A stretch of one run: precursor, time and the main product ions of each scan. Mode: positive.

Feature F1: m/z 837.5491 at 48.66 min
- 121.9325	5
- 135.1158	4
- 146.9815	13
- 175.0102	4
- 184.0736	52
- 185.0764	6
- 235.0407	4
- 311.0885	5
- 454.9947	6
- 584.1851	5
- 585.1360	5
- 652.5306	15
- 654.6157	100
- 778.6109	43

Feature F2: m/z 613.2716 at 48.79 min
- 239.2025	40
- 340.0040	19
- 594.8015	3
- 596.1913	100

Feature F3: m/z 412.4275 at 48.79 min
- 171.0059	9
- 189.0160	29
- 301.1410	100
- 394.4075	4

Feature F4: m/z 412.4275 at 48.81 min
- 123.0995	6
- 184.1994	6
- 189.0145	6
- 301.1802	100
- 338.3806	12
- 342.2983	5
- 351.3077	8
- 356.6650	9
- 366.2545	7
- 367.3894	10
- 377.4164	29
- 394.4440	72
- 395.3609	58
- 396.6896	5

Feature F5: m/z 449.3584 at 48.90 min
- 86.0350	9
- 99.1151	16
- 141.0602	61
- 142.0610	57
- 143.1080	16
- 148.9988	17
- 150.0413	10
- 289.2182	34
- 290.2158	99
- 291.1952	100
- 308.3011	25
- 309.2956	33
- 375.4641	11
- 431.5008	44

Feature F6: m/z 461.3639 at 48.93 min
- 83.1194	11
- 85.0384	44
- 97.0660	4
- 99.0483	48
- 113.1323	4
- 141.0467	83
- 148.9392	10
- 155.0744	54
- 167.0087	3
- 289.0998	100
- 302.0803	3
- 303.1386	64
- 307.1684	61
- 321.2010	42

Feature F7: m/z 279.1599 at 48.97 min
- 149.0473	30
- 167.0427	21
- 205.0083	100
- 223.2068	2
- 237.2023	4
- 243.2467	2
- 261.2335	14

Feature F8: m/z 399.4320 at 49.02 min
- 199.0758	8
- 237.2059	3
- 255.1974	14
- 266.9479	2
- 273.2743	3
- 296.3638	6
- 299.1543	100
- 311.3625	7
- 325.1850	4
- 343.4105	4
- 371.4044	3
- 381.4168	18
- 382.4668	6

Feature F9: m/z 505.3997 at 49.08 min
- 149.0992	7
- 279.3347	10
- 293.2448	9
- 417.3429	9
- 445.4941	14
- 446.3475	16
- 447.5002	37
- 449.4018	9
- 460.4977	7
- 475.4323	11
- 487.4314	100
- 488.5198	45
- 489.4339	8
- 496.9258	68

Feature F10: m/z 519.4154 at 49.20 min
- 225.2456	4
- 262.2933	9
- 263.3077	6
- 415.4634	5
- 459.3020	15
- 460.4269	5
- 461.5263	8
- 473.5769	7
- 474.4179	6
- 483.5384	8
- 501.5709	100
- 502.5514	22
- 503.5942	5
- 511.2053	5

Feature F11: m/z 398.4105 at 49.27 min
- 181.1739	7
- 199.0644	15
- 267.1613	5
- 268.2833	8
- 286.3015	6
- 299.1527	100
- 300.2865	11
- 314.3742	7
- 338.3025	6
- 345.3571	9
- 352.3017	7
- 363.3905	6
- 380.3484	48
- 381.4060	31

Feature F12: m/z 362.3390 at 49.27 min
- 105.9747	4
- 224.2478	5
- 273.0728	5
- 277.8396	4
- 332.3606	5
- 362.3394	100

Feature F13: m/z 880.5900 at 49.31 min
- 286.9455	100
- 305.1105	5
- 597.4714	9
- 668.5991	6
- 695.6216	6
- 793.5341	55
- 794.5244	10
- 820.6575	8
- 821.8059	6
- 822.7220	4
- 825.5727	4
- 837.6373	6
- 862.2888	10
- 863.7203	16

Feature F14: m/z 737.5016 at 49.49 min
- 113.9753	5
- 160.2021	5
- 184.0733	100
- 185.0775	12
- 219.2806	5
- 349.7916	5
- 387.8385	5
- 552.5019	16
- 596.4744	18
- 612.8426	5
- 639.4210	8
- 641.9100	5
- 717.6848	6
- 727.6566	5

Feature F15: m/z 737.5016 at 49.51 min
- 184.0984	5
- 551.7227	16
- 552.5678	100
- 553.2000	5
- 595.5534	3
- 596.5744	46
- 639.6154	5
- 649.4821	2
- 677.5924	4
- 679.6746	6
- 701.6948	3
- 719.6736	7

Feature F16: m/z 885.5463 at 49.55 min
- 265.0770	3
- 282.9659	100
- 603.5915	52
- 625.6169	66
- 643.5995	8

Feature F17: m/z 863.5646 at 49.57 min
- 419.3369	7
- 539.6669	6
- 552.8024	7
- 581.5237	20
- 603.8170	52
- 645.3902	9
- 678.7664	100
- 777.7166	7
- 778.8867	10
- 803.4655	10
- 804.7399	20
- 805.7039	9
- 845.2062	8
- 845.9305	22

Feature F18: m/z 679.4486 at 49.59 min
- 184.0069	14
- 185.0231	3
- 551.4175	2
- 567.3819	14
- 607.5016	4
- 623.4756	100

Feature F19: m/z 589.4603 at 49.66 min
- 165.8567	6
- 233.2331	10
- 265.3232	6
- 321.3832	6
- 458.1554	6
- 501.5710	6
- 515.5975	12
- 529.5839	10
- 531.5517	72
- 545.6800	7
- 553.6519	9
- 570.5803	6
- 571.6281	100
- 572.7111	13

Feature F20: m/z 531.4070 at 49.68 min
- 111.0554	7
- 125.0865	2
- 167.1309	4
- 185.2107	3
- 273.1500	40
- 291.2474	27
- 345.2089	100
- 363.3050	2
- 450.8845	2
- 475.3571	5
- 513.4189	51
- 514.3210	2

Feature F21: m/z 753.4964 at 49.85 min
- 184.0635	61
- 392.3759	26
- 423.4796	18
- 570.7227	34
- 612.6501	30
- 655.6748	72
- 677.7009	32
- 693.7078	46
- 694.6057	100
- 695.7975	55
- 706.5610	66
- 709.8800	18
- 718.0872	33
- 735.7010	68

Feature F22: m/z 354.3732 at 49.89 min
- 94.9974	12
- 103.0318	100
- 111.0970	10
- 164.1191	10
- 175.0873	39
- 211.1455	8
- 267.1447	10
- 284.8578	33
- 294.0611	8
- 296.1941	16
- 298.3492	20
- 318.6797	9
- 336.2888	57
- 337.3968	30

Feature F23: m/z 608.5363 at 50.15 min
- 104.1068	37
- 184.0733	100
- 215.7554	3
- 229.7347	3
- 258.1080	4
- 271.0543	2
- 285.6896	2
- 303.8408	2
- 307.9810	3
- 408.7567	3
- 425.4029	3
- 487.6548	3
- 496.2782	4
- 590.4506	7

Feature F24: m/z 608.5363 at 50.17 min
- 184.0459	11
- 251.1031	2
- 436.5046	3
- 520.6326	3
- 545.6556	4
- 549.8359	4
- 550.5290	14
- 552.3931	7
- 563.4348	6
- 572.5740	4
- 573.4203	2
- 590.5430	100
- 591.5026	38
- 592.3401	2

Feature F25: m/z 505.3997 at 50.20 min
- 194.9377	5
- 283.1695	6
- 393.4837	4
- 403.4818	6
- 411.3817	4
- 445.4340	8
- 447.4190	10
- 459.3814	10
- 460.4035	11
- 470.4603	8
- 487.4872	100
- 488.5049	24
- 489.1993	7
- 496.9600	17

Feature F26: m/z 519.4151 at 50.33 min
- 253.1378	4
- 431.1838	5
- 432.4982	4
- 443.2781	5
- 459.4843	6
- 461.2716	11
- 463.4138	4
- 474.4355	6
- 483.5508	4
- 485.5663	5
- 491.5179	4
- 501.5387	100
- 502.5182	8
- 512.7404	7

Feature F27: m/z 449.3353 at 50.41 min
- 85.0850	42
- 99.1191	20
- 100.0438	13
- 141.0367	83
- 142.0951	86
- 143.0396	12
- 149.9915	8
- 289.2704	35
- 290.2073	100
- 291.1442	81
- 308.2115	22
- 309.3085	22
- 431.4943	90
- 432.3648	16

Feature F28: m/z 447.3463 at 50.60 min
- 85.0450	20
- 99.0683	18
- 141.0495	77
- 148.9411	8
- 289.1234	100
- 307.1702	30
- 429.4409	2

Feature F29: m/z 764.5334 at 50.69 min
- 577.5767	16
- 578.6275	21
- 579.5747	100
- 623.5551	4
- 666.4766	2

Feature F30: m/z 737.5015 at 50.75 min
- 184.0735	20
- 185.0763	3
- 299.1437	7
- 317.1541	3
- 327.1744	14
- 345.1837	4
- 473.1759	3
- 552.5073	4
- 554.4870	5
- 605.3705	3
- 639.4400	100
- 661.4442	3

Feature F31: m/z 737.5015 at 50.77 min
- 481.1870	3
- 551.6046	3
- 552.6096	39
- 578.6827	3
- 639.5488	100
- 640.4053	2
- 678.6009	7
- 679.5322	15
- 719.5656	5

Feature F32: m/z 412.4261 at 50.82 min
- 95.0851	4
- 171.0057	12
- 189.0159	39
- 193.7774	4
- 245.7571	4
- 300.3268	20
- 301.1406	100
- 311.7437	3
- 324.9866	17
- 356.8778	3
- 370.4033	13
- 390.3092	4
- 394.3393	4
- 394.4034	6

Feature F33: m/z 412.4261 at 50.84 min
- 170.8487	7
- 286.2837	11
- 297.3051	5
- 301.1490	100
- 324.9513	9
- 328.3866	5
- 352.3292	14
- 353.3207	7
- 354.3926	5
- 367.4257	6
- 370.3069	11
- 394.3887	79
- 395.3857	31
- 403.2607	6

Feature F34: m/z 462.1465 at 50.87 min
- 147.0654	5
- 149.0448	27
- 150.0435	10
- 167.0551	5
- 223.0634	4
- 225.0418	5
- 226.0443	5
- 314.8795	3
- 325.9853	7
- 341.0162	36
- 342.0181	100
- 359.0282	34
- 360.0289	98
- 430.0896	38

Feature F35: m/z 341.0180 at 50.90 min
- 91.0572	2
- 324.9869	45
- 326.9664	2
- 341.0182	100

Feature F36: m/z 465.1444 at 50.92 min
- 149.0452	22
- 150.0445	8
- 151.0419	13
- 167.0556	5
- 226.0435	3
- 227.0397	6
- 342.0189	23
- 343.0157	38
- 344.0159	97
- 359.0312	4
- 360.0292	18
- 361.0260	43
- 362.0266	100
- 432.0868	42

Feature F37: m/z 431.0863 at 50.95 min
- 341.1018	18
- 342.0986	26
- 343.0694	100
- 359.0994	5
- 360.0920	6
- 361.0501	21

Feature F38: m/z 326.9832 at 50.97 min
- 310.9622	1
- 326.9846	100

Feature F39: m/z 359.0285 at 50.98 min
- 204.8618	13
- 233.2083	18
- 257.2469	12
- 271.2059	28
- 275.1795	11
- 277.1123	9
- 284.0963	15
- 285.3575	24
- 293.3441	10
- 314.3537	15
- 315.2855	10
- 323.2633	34
- 341.2350	100
- 343.0351	9

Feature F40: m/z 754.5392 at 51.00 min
- 183.9682	100
- 570.4843	2
- 571.5551	4
- 694.4326	13
- 695.5158	23

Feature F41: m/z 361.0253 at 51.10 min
- 132.0687	32
- 207.0920	14
- 229.0184	16
- 259.1740	45
- 269.1890	28
- 287.3018	21
- 291.2757	17
- 300.2382	31
- 302.1746	20
- 305.3254	15
- 315.2555	14
- 316.0994	15
- 342.3700	46
- 343.3680	100

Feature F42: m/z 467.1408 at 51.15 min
- 101.9271	28
- 118.0995	28
- 210.0110	30
- 298.3370	30
- 328.9181	30
- 329.2482	28
- 344.0168	47
- 346.0176	40
- 364.0290	64
- 366.9494	32
- 382.2078	31
- 385.3060	100
- 434.0821	54
- 457.5497	29

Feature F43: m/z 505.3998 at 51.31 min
- 132.1061	6
- 281.1708	7
- 317.3813	5
- 417.3814	6
- 429.3405	6
- 445.4106	5
- 446.4661	7
- 447.4732	9
- 469.4916	5
- 486.4529	9
- 487.5499	100
- 488.5078	31
- 496.8313	20
- 499.4633	11

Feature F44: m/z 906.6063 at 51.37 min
- 286.9729	38
- 513.3831	38
- 606.7058	30
- 623.5533	29
- 647.5981	31
- 721.7080	34
- 727.7698	31
- 754.9618	48
- 847.0439	48
- 847.9479	62
- 879.6808	58
- 888.7030	83
- 889.7485	100
- 897.8773	31

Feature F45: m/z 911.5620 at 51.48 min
- 283.0244	53
- 627.5204	2
- 629.6782	26
- 651.6499	100
- 669.6749	5

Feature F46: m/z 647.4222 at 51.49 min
- 479.2350	11
- 535.2974	70
- 591.3599	100
- 647.4224	70

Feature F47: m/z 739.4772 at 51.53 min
- 183.9973	3
- 597.5816	6
- 598.5422	100
- 641.5124	16
- 647.4943	2
- 680.5779	3
- 681.5746	2
- 721.8188	2
- 722.4877	4

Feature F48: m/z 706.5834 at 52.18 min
- 124.9998	2
- 184.0734	100
- 185.0770	27
- 186.0777	19

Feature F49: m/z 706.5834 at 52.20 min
- 184.0246	100
- 184.9999	36
- 186.0178	19
- 186.9986	2
- 687.9769	5
- 688.6949	13

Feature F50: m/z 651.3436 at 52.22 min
- 277.2881	11
- 295.3087	74
- 322.0295	38
- 632.6392	3
- 634.2825	100

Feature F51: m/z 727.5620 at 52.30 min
- 146.9820	10
- 522.5143	2
- 542.4920	10
- 543.4952	30
- 544.4976	73
- 667.4877	25
- 668.4907	100
- 727.5652	24

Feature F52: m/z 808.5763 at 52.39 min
- 184.0015	100
- 185.0125	16
- 186.0227	5
- 625.6496	5
- 748.6187	4
- 749.6020	27

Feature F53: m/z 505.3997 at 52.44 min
- 137.0361	6
- 151.0956	4
- 181.2212	3
- 221.2707	3
- 267.2646	5
- 281.0861	4
- 395.3827	4
- 445.4384	10
- 447.4900	15
- 459.5202	8
- 486.5942	4
- 487.4872	100
- 488.4745	26
- 497.1780	11

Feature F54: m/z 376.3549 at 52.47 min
- 120.9516	12
- 123.1426	12
- 191.1952	13
- 222.1200	13
- 238.2420	14
- 255.2179	13
- 271.2832	13
- 273.3062	12
- 313.2574	13
- 331.2061	33
- 334.3824	12
- 348.4041	22
- 358.2536	100
- 359.3353	64

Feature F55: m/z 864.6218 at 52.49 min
- 105.8687	5
- 120.9665	6
- 184.0734	100
- 188.1297	4
- 227.2547	4
- 236.0305	16
- 266.2858	5
- 284.2911	5
- 285.0746	4
- 300.2294	4
- 354.0117	5
- 410.3011	5
- 522.5229	16
- 657.3701	4

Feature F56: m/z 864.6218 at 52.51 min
- 184.1677	2
- 236.1101	5
- 522.7178	9
- 540.6237	100
- 651.5204	3
- 679.7665	44
- 702.7117	11
- 749.7147	5
- 779.7205	4
- 805.7171	8
- 806.6870	44
- 846.7298	8
- 847.5408	2

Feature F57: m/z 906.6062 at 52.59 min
- 329.0856	11
- 388.0135	15
- 724.8090	14
- 725.6825	15
- 774.8768	14
- 783.5303	14
- 830.8068	17
- 847.2039	13
- 848.0264	20
- 848.6887	100
- 863.7101	14
- 884.2759	20
- 888.5790	64
- 889.7185	19

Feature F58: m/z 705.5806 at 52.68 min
- 124.9998	3
- 184.0735	100
- 185.0770	25
- 186.0777	10

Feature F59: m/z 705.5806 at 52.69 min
- 183.9583	100
- 184.9620	27
- 185.9727	9
- 686.5871	5
- 687.6454	11

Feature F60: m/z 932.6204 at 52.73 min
- 286.9355	100
- 591.0162	12
- 627.5511	17
- 649.1157	15
- 655.5388	9
- 673.4193	15
- 689.4786	12
- 690.7062	12
- 704.9139	12
- 769.5700	12
- 872.5954	30
- 874.7172	17
- 914.7588	39
- 915.6551	23

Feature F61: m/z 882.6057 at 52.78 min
- 184.0460	26
- 466.5158	6
- 552.3712	16
- 639.5923	6
- 724.8519	5
- 741.0188	6
- 795.7065	100
- 820.9789	9
- 823.7769	8
- 844.8757	10
- 846.7398	8
- 855.7005	6
- 864.7926	9
- 865.7806	17

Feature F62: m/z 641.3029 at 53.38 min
- 249.1891	4
- 267.1980	64
- 340.0023	29
- 622.3189	3
- 624.1601	100

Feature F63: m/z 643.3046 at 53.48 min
- 151.1048	3
- 250.3163	2
- 267.3093	30
- 268.3255	11
- 269.2559	13
- 340.0474	13
- 341.0897	6
- 342.0952	12
- 625.3253	15
- 626.4070	100

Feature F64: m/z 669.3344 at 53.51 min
- 146.8998	2
- 283.2818	2
- 523.5693	11
- 543.6699	4
- 544.6306	16
- 545.5071	100
- 571.5867	5
- 575.0472	2
- 611.5253	2
- 651.0039	5
- 651.7348	13
- 652.4860	4

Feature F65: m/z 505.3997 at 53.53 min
- 331.3122	5
- 335.4016	5
- 361.4103	6
- 428.3515	5
- 429.3442	5
- 446.4005	9
- 447.4273	16
- 448.4992	5
- 449.5261	10
- 459.2940	8
- 460.4190	7
- 487.4803	100
- 488.5639	17
- 496.9983	13

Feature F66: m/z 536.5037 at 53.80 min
- 281.0539	12
- 282.1266	2
- 297.1357	2
- 299.1277	3
- 476.5164	3
- 478.5649	3
- 491.5297	3
- 500.7541	4
- 503.1546	20
- 504.1971	8
- 518.6132	100
- 519.3214	46
- 520.2682	19

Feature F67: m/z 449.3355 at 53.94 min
- 141.0445	26
- 142.0620	30
- 225.1378	24
- 239.2408	27
- 253.2327	19
- 267.2751	18
- 281.1992	26
- 290.2599	24
- 291.1627	30
- 295.2921	20
- 309.2362	30
- 323.3546	22
- 337.3869	20
- 431.4675	100

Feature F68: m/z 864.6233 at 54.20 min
- 184.0735	100
- 185.0770	8
- 207.9984	18
- 332.8243	2
- 476.5797	2
- 657.5766	5
- 679.5637	10

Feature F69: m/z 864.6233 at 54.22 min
- 207.9502	2
- 657.6427	4
- 678.9454	4
- 679.6943	69
- 732.5828	22
- 733.6644	100
- 766.6952	3
- 777.6417	5
- 805.6025	5
- 806.5984	16
- 846.9707	5

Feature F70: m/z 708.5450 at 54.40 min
- 124.9997	2
- 184.0733	100
- 185.0769	27
- 186.0776	12

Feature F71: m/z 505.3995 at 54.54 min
- 221.2192	8
- 265.2181	6
- 281.0308	12
- 282.0419	7
- 283.1435	30
- 301.1074	11
- 351.1772	6
- 417.1967	20
- 447.3077	10
- 459.5430	8
- 463.3786	7
- 469.4898	6
- 487.5495	100
- 488.5215	14

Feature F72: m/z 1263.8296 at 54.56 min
- 550.5824	14
- 647.7541	12
- 649.6132	22
- 663.3780	27
- 788.5563	16
- 829.5272	13
- 956.8000	39
- 968.8619	16
- 971.7518	41
- 972.8510	100
- 1145.6642	15
- 1187.7986	16
- 1204.1685	14
- 1246.0497	45

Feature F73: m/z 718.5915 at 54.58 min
- 184.0166	100
- 185.0002	11
- 575.6031	4
- 576.6414	6
- 577.5879	43
- 699.6495	3
- 700.6630	11

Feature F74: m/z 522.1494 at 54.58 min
- 147.0658	11
- 149.0449	66
- 167.0553	11
- 184.0734	7
- 221.0846	15
- 239.0948	5
- 281.0511	100
- 299.0617	93
- 326.9659	14
- 341.0171	10
- 344.9766	30
- 359.0288	11
- 415.0369	18
- 503.5025	5

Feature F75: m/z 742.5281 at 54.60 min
- 95.0853	4
- 119.0855	3
- 184.0733	57
- 203.1795	5
- 204.1828	3
- 239.2367	2
- 240.2400	2
- 313.2736	22
- 314.2771	28
- 315.2799	14
- 331.2810	2
- 599.5042	9
- 600.5064	13
- 601.5100	100

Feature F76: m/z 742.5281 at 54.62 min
- 599.5767	10
- 600.6304	15
- 601.5696	100

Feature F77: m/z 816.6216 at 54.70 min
- 183.9397	17
- 184.9203	3
- 629.5869	6
- 630.6068	7
- 631.6234	100
- 675.5801	73
- 718.5091	9
- 757.4655	9
- 758.5868	11
- 798.7215	6
- 799.7733	2

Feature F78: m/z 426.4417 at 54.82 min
- 110.0832	7
- 149.0582	8
- 155.1512	10
- 259.2473	11
- 314.2398	8
- 352.1740	12
- 354.3579	5
- 356.3535	10
- 366.3463	9
- 370.3421	8
- 384.6980	7
- 408.4450	54
- 409.4007	100
- 417.9615	19

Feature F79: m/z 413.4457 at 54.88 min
- 156.0797	33
- 185.2312	9
- 212.2216	61
- 213.1805	13
- 255.1208	16
- 269.2711	12
- 270.3236	9
- 273.2116	18
- 287.2529	9
- 301.1646	100
- 302.2758	12
- 353.3081	8
- 369.3613	37

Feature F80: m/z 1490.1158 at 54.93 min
- 732.6246	86
- 746.6459	13
- 758.6304	100
- 772.6716	13
- 915.6167	5
- 941.6941	5
- 1431.0914	7

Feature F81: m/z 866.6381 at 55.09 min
- 117.0702	3
- 121.8822	2
- 146.9809	3
- 161.0907	2
- 184.0733	100
- 257.2265	2
- 284.0162	2
- 289.9453	3
- 434.7427	3
- 584.2463	3
- 640.2867	2
- 681.5838	11
- 683.3990	18
- 722.4877	4

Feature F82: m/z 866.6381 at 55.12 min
- 184.1401	5
- 478.7369	2
- 680.8395	5
- 681.7200	100
- 683.5306	13
- 684.5920	7
- 725.7207	15
- 735.7640	4
- 768.7227	3
- 781.7465	22
- 807.4878	17
- 808.7780	67
- 820.5496	4
- 831.7178	3

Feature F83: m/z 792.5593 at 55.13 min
- 184.0187	4
- 605.6217	10
- 606.6973	17
- 607.6421	75
- 651.5892	100
- 733.5773	2

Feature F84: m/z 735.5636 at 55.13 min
- 124.9998	3
- 184.0735	100
- 185.0771	34
- 186.0777	26
- 187.0813	3

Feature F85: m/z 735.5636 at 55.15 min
- 183.9937	100
- 184.9574	36
- 185.9735	28
- 187.0334	4
- 717.6801	2

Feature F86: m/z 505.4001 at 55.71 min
- 123.0926	11
- 295.3407	5
- 346.2749	8
- 407.2716	6
- 416.9452	6
- 439.4346	6
- 445.3221	8
- 446.4206	11
- 447.4184	18
- 449.4178	15
- 459.5501	9
- 487.5068	100
- 488.4928	49
- 496.6870	14

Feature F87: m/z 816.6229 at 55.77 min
- 183.9669	20
- 185.0540	3
- 631.6306	100
- 675.5799	22
- 718.6476	7
- 757.6299	6
- 758.6845	8
- 773.7084	2
- 798.7365	7

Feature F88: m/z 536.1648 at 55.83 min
- 147.0661	10
- 149.0452	59
- 167.0558	10
- 221.0850	16
- 223.0642	13
- 281.0516	100
- 282.0520	10
- 299.0623	85
- 326.9666	11
- 341.0186	16
- 344.9773	22
- 359.0293	15
- 415.0377	58
- 416.0382	10

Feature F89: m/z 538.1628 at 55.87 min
- 149.0452	88
- 151.0417	25
- 221.0848	17
- 281.0517	78
- 282.0521	42
- 283.0491	100
- 299.0623	68
- 300.0627	35
- 301.0597	86
- 328.9637	16
- 343.0161	19
- 346.9745	33
- 361.0268	19
- 417.0357	81

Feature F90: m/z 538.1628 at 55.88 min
- 281.2185	10
- 282.1854	6
- 283.1525	14
- 299.1308	5
- 300.2022	2
- 301.1811	5
- 504.4614	7
- 505.2816	53
- 520.4864	20
- 521.2380	100
- 521.9661	3

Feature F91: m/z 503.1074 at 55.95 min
- 147.0657	19
- 149.0449	100
- 167.0555	16
- 221.0845	25
- 239.0952	9
- 281.0512	77
- 299.0619	69
- 326.9659	23
- 341.0178	20
- 344.9767	45
- 359.0287	19
- 399.0054	2
- 415.0369	48

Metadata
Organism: Homo sapiens
Acquired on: LTQ Orbitrap Velos
Material: primary lung fibroblasts
Method: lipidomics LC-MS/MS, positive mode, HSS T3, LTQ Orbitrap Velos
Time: 12 h
Treatment: mock infection (no virus)
Study: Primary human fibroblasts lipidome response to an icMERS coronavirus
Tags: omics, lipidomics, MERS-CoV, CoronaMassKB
